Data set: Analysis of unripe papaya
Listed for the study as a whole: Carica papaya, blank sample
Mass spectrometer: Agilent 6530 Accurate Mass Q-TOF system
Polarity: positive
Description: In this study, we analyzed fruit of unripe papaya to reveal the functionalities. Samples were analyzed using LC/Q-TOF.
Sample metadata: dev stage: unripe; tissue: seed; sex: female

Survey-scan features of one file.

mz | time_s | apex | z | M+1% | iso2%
128.951 | 472 | 1.4e3 | - | - | -
130.965 | 473 | 1.8e3 | - | - | -
133.065 | 473 | 1.3e3 | - | - | -
158.001 | 474 | 2.0e3 | - | - | -
232.979 | 474 | 1.4e3 | - | - | -
223.987 | 475 | 1.5e3 | - | - | -
128.951 | 477 | 1.7e3 | - | - | -
153.031 | 479 | 1.4e3 | - | - | -
140.953 | 479 | 1.1e3 | - | - | -
182.972 | 479 | 1.4e3 | - | - | -
129.021 | 480 | 1.6e3 | - | - | -
152.035 | 480 | 1.2e3 | - | - | -
232.978 | 480 | 1.4e3 | - | - | -
175.975 | 480 | 1.2e3 | - | - | -
111.009 | 481 | 2.8e3 | - | - | -
193.095 | 482 | 1.3e3 | - | - | -
182.976 | 482 | 1.5e3 | - | - | -
223.986 | 483 | 1.7e3 | - | - | -
140.955 | 484 | 1.4e3 | - | - | -
133.064 | 484 | 1.3e3 | - | - | -
142.959 | 484 | 1.2e3 | - | - | -
116.050 | 486 | 1.1e3 | - | - | -
112.955 | 486 | 1.1e3 | - | - | -
143.000 | 487 | 3.1e3 | - | - | -
133.066 | 489 | 1.3e3 | - | - | -
153.030 | 489 | 1.2e3 | - | - | -
182.978 | 489 | 1.9e3 | - | - | -
149.043 | 490 | 1.3e3 | - | - | -
223.987 | 491 | 1.3e3 | - | - | -
182.975 | 492 | 1.8e3 | - | - | -
611.134 | 492 | 1.6e3 | - | - | -
151.948 | 493 | 2.3e3 | - | - | -
182.979 | 493 | 1.8e3 | - | - | -
88.932 | 494 | 1.3e3 | - | - | -
153.032 | 495 | 1.3e3 | - | - | -
203.137 | 495 | 2.0e3 | - | - | -
128.024 | 498 | 1.7e3 | - | - | -
182.974 | 499 | 1.5e3 | - | - | -
233.149 | 501 | 1.1e3 | - | - | -
116.052 | 503 | 1.3e3 | - | - | -
182.979 | 503 | 1.6e3 | - | - | -
233.147 | 503 | 1.2e3 | - | - | -
264.132 | 503 | 1.6e3 | - | - | -
158.000 | 504 | 2.0e3 | - | - | -
122.963 | 504 | 1.8e3 | - | - | -
182.976 | 506 | 1.7e3 | - | - | -
175.974 | 508 | 1.3e3 | - | - | -
153.032 | 509 | 1.2e3 | - | - | -
185.064 | 510 | 1.2e3 | - | - | -
140.953 | 512 | 1.4e3 | - | - | -
158.002 | 512 | 1.7e3 | - | - | -
130.965 | 514 | 1.9e3 | - | - | -
139.964 | 514 | 1.2e3 | - | - | -
140.956 | 515 | 1.6e3 | - | - | -
223.987 | 515 | 1.3e3 | - | - | -
182.976 | 518 | 1.4e3 | - | - | -
158.000 | 518 | 1.9e3 | - | - | -
153.033 | 518 | 1.3e3 | - | - | -
149.043 | 519 | 1.6e3 | - | - | -
175.974 | 519 | 1.4e3 | - | - | -
133.068 | 519 | 1.1e3 | - | - | -
185.063 | 521 | 1.2e3 | - | - | -
170.048 | 522 | 1.1e3 | - | - | -
186.955 | 522 | 1.2e3 | - | - | -
348.126 | 524 | 2.9e3 | - | - | -
182.978 | 527 | 1.9e3 | - | - | -
75.026 | 527 | 1.1e3 | - | - | -
140.953 | 528 | 1.4e3 | - | - | -
129.022 | 528 | 1.5e3 | - | - | -
158.000 | 529 | 1.7e3 | - | - | -
182.974 | 530 | 1.5e3 | - | - | -
232.977 | 531 | 1.4e3 | - | - | -
128.951 | 533 | 1.6e3 | - | - | -
247.127 | 533 | 1.2e3 | - | - | -
182.981 | 535 | 1.8e3 | - | - | -
153.948 | 535 | 1.3e3 | - | - | -
129.019 | 536 | 1.3e3 | - | - | -
152.045 | 538 | 1.4e3 | - | - | -
143.004 | 539 | 1.6e3 | - | - | -
149.043 | 539 | 1.2e3 | - | - | -
368.053 | 540 | 1.3e3 | - | - | -
116.053 | 540 | 1.3e3 | - | - | -
449.007 | 540 | 1.7e3 | - | - | -
354.058 | 540 | 1.3e3 | - | - | -
507.029 | 540 | 1.2e3 | - | - | -
762.117 | 541 | 2.7e3 | - | - | -
152.050 | 541 | 2.0e3 | - | - | -
491.066 | 541 | 3.1e3 | - | - | -
777.089 | 542 | 1.4e3 | - | - | -
772.993 | 542 | 1.6e3 | - | - | -
231.042 | 542 | 1.3e3 | - | - | -
387.997 | 542 | 1.3e3 | - | - | -
475.048 | 543 | 2.9e3 | - | - | -
859.098 | 543 | 2.4e3 | - | - | -
329.110 | 543 | 1.3e3 | - | - | -
312.087 | 543 | 3.6e3 | - | - | -
874.074 | 543 | 2.1e3 | - | - | -
463.973 | 543 | 3.5e3 | 1 | 22 | -
506.041 | 543 | 3.0e3 | - | - | -
435.023 | 543 | 1.7e3 | - | - | -
368.053 | 543 | 1.5e3 | - | - | -
384.015 | 543 | 2.8e3 | - | - | -
522.016 | 543 | 1.3e3 | 1 | 28 | -
489.027 | 544 | 2.9e3 | - | - | -
860.095 | 544 | 2.5e3 | - | - | -
152.049 | 544 | 2.1e3 | - | - | -
116.050 | 544 | 1.2e3 | - | - | -
474.051 | 545 | 3.0e3 | - | - | -
763.112 | 545 | 2.4e3 | - | - | -
890.047 | 545 | 1.3e3 | - | - | -
492.064 | 545 | 2.5e3 | - | - | -
449.006 | 545 | 1.9e3 | - | - | -
354.059 | 545 | 1.4e3 | - | - | -
135.025 | 545 | 1.2e3 | - | - | -
145.047 | 545 | 1.4e3 | - | - | -
504.999 | 545 | 3.3e3 | - | - | -
450.022 | 546 | 1.9e3 | - | - | -
368.052 | 546 | 1.3e3 | - | - | -
143.001 | 546 | 1.4e3 | - | - | -
352.079 | 546 | 3.0e3 | - | - | -
117.056 | 547 | 1.4e3 | - | - | -
384.015 | 547 | 2.4e3 | - | - | -
116.052 | 547 | 1.2e3 | - | - | -
171.046 | 548 | 1.3e3 | - | - | -
330.237 | 549 | 2.1e3 | - | - | -
450.016 | 552 | 1.4e3 | - | - | -
329.111 | 553 | 1.7e3 | - | - | -
450.021 | 553 | 1.2e3 | - | - | -
153.948 | 554 | 1.4e3 | - | - | -
143.002 | 555 | 1.8e3 | - | - | -
368.053 | 555 | 1.3e3 | - | - | -
182.976 | 555 | 1.3e3 | - | - | -
330.245 | 556 | 1.4e3 | - | - | -
450.013 | 556 | 1.2e3 | 1 | 35 | -
261.142 | 558 | 1.8e3 | - | - | -
152.049 | 559 | 1.5e3 | - | - | -
314.105 | 559 | 2.3e3 | 1 | 23 | -
475.053 | 559 | 2.1e3 | - | - | -
463.979 | 559 | 2.2e3 | - | - | -
491.070 | 560 | 2.1e3 | - | - | -
330.240 | 560 | 1.2e3 | - | - | -
261.145 | 561 | 2.4e3 | - | - | -
232.978 | 561 | 1.2e3 | - | - | -
243.135 | 562 | 1.2e3 | - | - | -
505.005 | 562 | 1.8e3 | - | - | -
312.092 | 562 | 1.8e3 | - | - | -
152.045 | 562 | 1.4e3 | - | - | -
449.009 | 563 | 1.2e3 | - | - | -
143.002 | 564 | 2.2e3 | - | - | -
368.056 | 564 | 1.2e3 | - | - | -
130.967 | 564 | 1.5e3 | - | - | -
140.956 | 564 | 1.2e3 | - | - | -
352.079 | 564 | 1.8e3 | - | - | -
128.951 | 565 | 1.1e3 | - | - | -
140.953 | 566 | 1.2e3 | - | - | -
475.044 | 566 | 1.3e3 | - | - | -
129.021 | 566 | 1.2e3 | - | - | -
312.087 | 566 | 1.6e3 | - | - | -
383.007 | 567 | 1.7e3 | - | - | -
182.981 | 568 | 1.6e3 | - | - | -
152.042 | 568 | 1.4e3 | - | - | -
489.025 | 568 | 1.3e3 | - | - | -
140.953 | 569 | 1.3e3 | - | - | -
231.168 | 574 | 1.2e3 | - | - | -
158.001 | 575 | 1.8e3 | - | - | -
140.955 | 575 | 1.2e3 | - | - | -
185.064 | 575 | 1.1e3 | - | - | -
128.024 | 576 | 1.7e3 | - | - | -
232.979 | 576 | 1.2e3 | - | - | -
149.043 | 576 | 1.2e3 | - | - | -
175.975 | 577 | 1.4e3 | - | - | -
153.032 | 577 | 1.3e3 | - | - | -
330.098 | 578 | 1.8e3 | - | - | -
182.980 | 578 | 1.9e3 | - | - | -
169.049 | 580 | 1.2e3 | - | - | -
182.978 | 580 | 1.7e3 | - | - | -
128.951 | 580 | 1.4e3 | - | - | -
170.047 | 580 | 1.2e3 | - | - | -
157.997 | 582 | 1.8e3 | - | - | -
122.963 | 582 | 1.7e3 | - | - | -
182.980 | 582 | 1.9e3 | - | - | -
129.021 | 582 | 1.5e3 | - | - | -
140.956 | 583 | 1.2e3 | - | - | -
153.948 | 583 | 1.5e3 | - | - | -
153.949 | 586 | 1.5e3 | - | - | -
182.978 | 587 | 2.0e3 | - | - | -
134.059 | 587 | 2.0e3 | - | - | -
140.957 | 588 | 1.4e3 | - | - | -
140.953 | 588 | 1.3e3 | - | - | -
158.000 | 590 | 1.9e3 | - | - | -
232.978 | 590 | 1.2e3 | - | - | -
185.062 | 591 | 1.2e3 | - | - | -
185.064 | 591 | 1.2e3 | - | - | -
128.951 | 596 | 1.4e3 | - | - | -
153.947 | 596 | 1.5e3 | - | - | -
112.955 | 597 | 1.2e3 | - | - | -
140.955 | 598 | 1.4e3 | - | - | -
158.002 | 600 | 1.5e3 | - | - | -
232.979 | 600 | 1.2e3 | - | - | -
140.952 | 600 | 1.2e3 | - | - | -
122.963 | 601 | 1.8e3 | - | - | -
149.045 | 601 | 1.3e3 | - | - | -
129.021 | 603 | 1.4e3 | - | - | -
129.020 | 603 | 1.3e3 | - | - | -
149.043 | 604 | 1.2e3 | - | - | -
154.965 | 605 | 1.3e3 | - | - | -
153.948 | 607 | 1.5e3 | - | - | -
175.974 | 607 | 1.5e3 | - | - | -
223.990 | 607 | 1.1e3 | - | - | -
185.064 | 609 | 1.6e3 | - | - | -
223.987 | 611 | 1.6e3 | - | - | -
182.978 | 614 | 1.9e3 | - | - | -
143.959 | 614 | 1.2e3 | - | - | -
133.066 | 615 | 1.4e3 | - | - | -
152.036 | 617 | 1.5e3 | - | - | -
129.023 | 618 | 1.2e3 | - | - | -
116.053 | 618 | 1.2e3 | - | - | -
182.979 | 621 | 2.0e3 | - | - | -
223.987 | 621 | 1.2e3 | - | - | -
153.032 | 622 | 1.4e3 | - | - | -
140.955 | 622 | 1.7e3 | - | - | -
232.978 | 623 | 1.4e3 | - | - | -
185.063 | 625 | 1.7e3 | - | - | -
152.035 | 626 | 1.4e3 | - | - | -
182.978 | 627 | 2.1e3 | - | - | -
254.064 | 628 | 1.4e3 | - | - | -
130.965 | 629 | 2.4e3 | - | - | -
128.951 | 629 | 1.6e3 | - | - | -
158.000 | 630 | 2.4e3 | - | - | -
182.979 | 633 | 1.8e3 | - | - | -
223.987 | 633 | 1.3e3 | - | - | -
140.956 | 633 | 1.3e3 | - | - | -
175.975 | 635 | 1.3e3 | - | - | -
223.985 | 636 | 1.3e3 | - | - | -
153.949 | 636 | 1.7e3 | - | - | -
96.961 | 637 | 1.9e3 | - | - | -
223.988 | 637 | 1.2e3 | - | - | -
158.000 | 640 | 1.9e3 | - | - | -
140.954 | 640 | 1.4e3 | - | - | -
182.978 | 641 | 1.9e3 | - | - | -
153.949 | 641 | 1.4e3 | - | - | -
232.977 | 642 | 1.2e3 | - | - | -
158.003 | 642 | 1.5e3 | - | - | -
199.997 | 644 | 1.2e3 | - | - | -
149.044 | 645 | 1.3e3 | - | - | -
157.964 | 645 | 1.3e3 | - | - | -
116.052 | 645 | 1.2e3 | - | - | -
153.948 | 646 | 1.6e3 | - | - | -
133.066 | 647 | 1.2e3 | - | - | -
182.980 | 648 | 2.1e3 | - | - | -
129.021 | 648 | 1.7e3 | - | - | -
152.036 | 650 | 1.8e3 | - | - | -
112.006 | 650 | 2.9e3 | - | - | -
182.976 | 650 | 1.8e3 | - | - | -
140.956 | 650 | 1.5e3 | - | - | -
96.963 | 652 | 1.5e3 | - | - | -
175.975 | 652 | 1.3e3 | - | - | -
158.000 | 655 | 2.2e3 | - | - | -
223.985 | 655 | 1.4e3 | - | - | -
182.975 | 656 | 1.8e3 | - | - | -
130.965 | 656 | 2.0e3 | - | - | -
152.037 | 657 | 1.3e3 | - | - | -
152.035 | 659 | 1.5e3 | - | - | -
182.980 | 659 | 2.2e3 | - | - | -
152.037 | 660 | 1.5e3 | - | - | -
182.977 | 661 | 1.4e3 | - | - | -
116.052 | 662 | 1.1e3 | - | - | -
185.064 | 662 | 1.4e3 | - | - | -
223.988 | 664 | 1.3e3 | - | - | -
116.052 | 664 | 1.2e3 | - | - | -
175.975 | 664 | 1.3e3 | - | - | -
169.050 | 664 | 1.3e3 | - | - | -
140.954 | 665 | 1.6e3 | - | - | -
133.067 | 665 | 1.4e3 | - | - | -
182.979 | 666 | 1.9e3 | - | - | -
223.987 | 667 | 1.3e3 | - | - | -
129.022 | 668 | 1.3e3 | - | - | -
152.038 | 669 | 1.3e3 | - | - | -
182.977 | 674 | 2.0e3 | - | - | -
182.980 | 675 | 1.7e3 | - | - | -
186.958 | 676 | 1.2e3 | - | - | -
129.022 | 677 | 1.5e3 | - | - | -
185.064 | 677 | 1.3e3 | - | - | -
128.951 | 678 | 1.6e3 | - | - | -
111.009 | 679 | 3.1e3 | - | - | -
200.000 | 679 | 1.2e3 | - | - | -
158.003 | 679 | 1.6e3 | - | - | -
140.956 | 679 | 1.4e3 | - | - | -
116.053 | 679 | 1.2e3 | - | - | -
223.990 | 680 | 1.2e3 | - | - | -
129.020 | 682 | 1.3e3 | - | - | -
97.968 | 682 | 3.7e3 | - | - | -
169.051 | 682 | 1.2e3 | - | - | -
232.981 | 683 | 1.5e3 | - | - | -
223.988 | 683 | 1.2e3 | - | - | -
182.982 | 685 | 1.6e3 | - | - | -
182.978 | 686 | 2.0e3 | - | - | -
175.976 | 687 | 1.2e3 | - | - | -
128.024 | 689 | 2.0e3 | - | - | -
182.976 | 689 | 1.7e3 | - | - | -
129.021 | 689 | 1.5e3 | - | - | -
152.036 | 690 | 1.6e3 | - | - | -
140.954 | 690 | 1.5e3 | - | - | -
223.990 | 690 | 1.3e3 | - | - | -
185.062 | 690 | 1.3e3 | - | - | -
154.965 | 691 | 1.1e3 | - | - | -
158.000 | 693 | 2.0e3 | - | - | -
232.978 | 693 | 1.6e3 | - | - | -
142.960 | 693 | 1.2e3 | - | - | -
182.976 | 694 | 1.7e3 | - | - | -
133.066 | 694 | 1.6e3 | - | - | -
169.051 | 694 | 1.2e3 | - | - | -
223.987 | 695 | 1.5e3 | - | - | -
152.036 | 695 | 1.6e3 | - | - | -
140.956 | 696 | 1.5e3 | - | - | -
128.952 | 697 | 1.4e3 | - | - | -
130.965 | 698 | 2.1e3 | - | - | -
59.049 | 698 | 1.2e3 | - | - | -
114.984 | 698 | 1.2e3 | - | - | -
223.987 | 699 | 1.3e3 | - | - | -
116.052 | 699 | 1.6e3 | - | - | -
232.979 | 700 | 1.7e3 | - | - | -
140.952 | 700 | 1.5e3 | - | - | -
129.020 | 701 | 1.5e3 | - | - | -
157.999 | 703 | 1.6e3 | - | - | -
117.933 | 704 | 1.2e3 | - | - | -
175.975 | 704 | 1.3e3 | - | - | -
232.977 | 705 | 1.8e3 | - | - | -
129.022 | 705 | 1.5e3 | - | - | -
129.019 | 705 | 1.2e3 | - | - | -
153.032 | 708 | 1.9e3 | - | - | -
185.066 | 708 | 1.5e3 | - | - | -
143.000 | 709 | 3.1e3 | - | - | -
129.024 | 709 | 1.3e3 | - | - | -
223.989 | 709 | 1.3e3 | - | - | -
153.949 | 710 | 1.3e3 | - | - | -
182.974 | 711 | 1.7e3 | - | - | -
129.020 | 711 | 1.3e3 | - | - | -
75.026 | 711 | 1.1e3 | - | - | -
182.980 | 712 | 1.7e3 | - | - | -
128.951 | 712 | 1.4e3 | - | - | -
66.019 | 714 | 1.4e3 | - | - | -
68.982 | 715 | 1.5e3 | - | - | -
169.050 | 715 | 1.2e3 | - | - | -
158.001 | 716 | 1.7e3 | - | - | -
153.947 | 720 | 1.4e3 | - | - | -
182.979 | 720 | 1.6e3 | - | - | -
129.022 | 720 | 1.3e3 | - | - | -
185.065 | 721 | 1.3e3 | - | - | -
175.975 | 721 | 1.2e3 | - | - | -
151.949 | 722 | 2.4e3 | - | - | -
153.032 | 722 | 1.3e3 | - | - | -
223.986 | 722 | 1.5e3 | - | - | -
182.977 | 723 | 1.5e3 | - | - | -
129.021 | 724 | 1.3e3 | - | - | -
139.964 | 725 | 1.2e3 | - | - | -
128.024 | 725 | 1.7e3 | - | - | -
185.063 | 726 | 1.2e3 | - | - | -
223.989 | 726 | 1.1e3 | - | - | -
176.928 | 726 | 1.2e3 | - | - | -
133.066 | 728 | 2.0e3 | - | - | -
140.955 | 728 | 1.5e3 | - | - | -
128.950 | 728 | 1.2e3 | - | - | -
68.982 | 728 | 1.3e3 | - | - | -
153.031 | 728 | 1.2e3 | - | - | -
182.978 | 730 | 1.8e3 | - | - | -
129.021 | 731 | 1.5e3 | - | - | -
223.986 | 731 | 1.2e3 | - | - | -
152.034 | 731 | 1.4e3 | - | - | -
130.964 | 731 | 1.5e3 | - | - | -
153.949 | 732 | 1.5e3 | - | - | -
140.955 | 733 | 1.4e3 | - | - | -
153.946 | 733 | 1.3e3 | - | - | -
140.951 | 734 | 1.4e3 | - | - | -
153.032 | 734 | 1.2e3 | - | - | -
128.951 | 735 | 1.2e3 | - | - | -
152.036 | 736 | 1.6e3 | - | - | -
232.978 | 737 | 1.8e3 | - | - | -
153.950 | 739 | 1.3e3 | - | - | -
116.052 | 739 | 1.7e3 | - | - | -
185.065 | 739 | 1.2e3 | - | - | -
223.987 | 741 | 1.3e3 | - | - | -
149.044 | 742 | 2.5e3 | - | - | -
152.036 | 742 | 1.5e3 | - | - | -
232.978 | 743 | 1.6e3 | - | - | -
182.974 | 743 | 1.3e3 | - | - | -
153.032 | 744 | 1.2e3 | - | - | -
130.965 | 745 | 1.5e3 | - | - | -
129.023 | 746 | 1.4e3 | - | - | -
182.977 | 747 | 1.4e3 | - | - | -
185.063 | 748 | 1.2e3 | - | - | -
153.950 | 748 | 1.2e3 | - | - | -
157.998 | 749 | 1.6e3 | - | - | -
182.976 | 751 | 1.5e3 | - | - | -
158.000 | 752 | 1.8e3 | - | - | -
153.031 | 752 | 1.2e3 | - | - | -
153.948 | 752 | 1.5e3 | - | - | -
130.964 | 754 | 1.5e3 | - | - | -
140.954 | 754 | 1.5e3 | - | - | -
129.024 | 755 | 1.2e3 | - | - | -
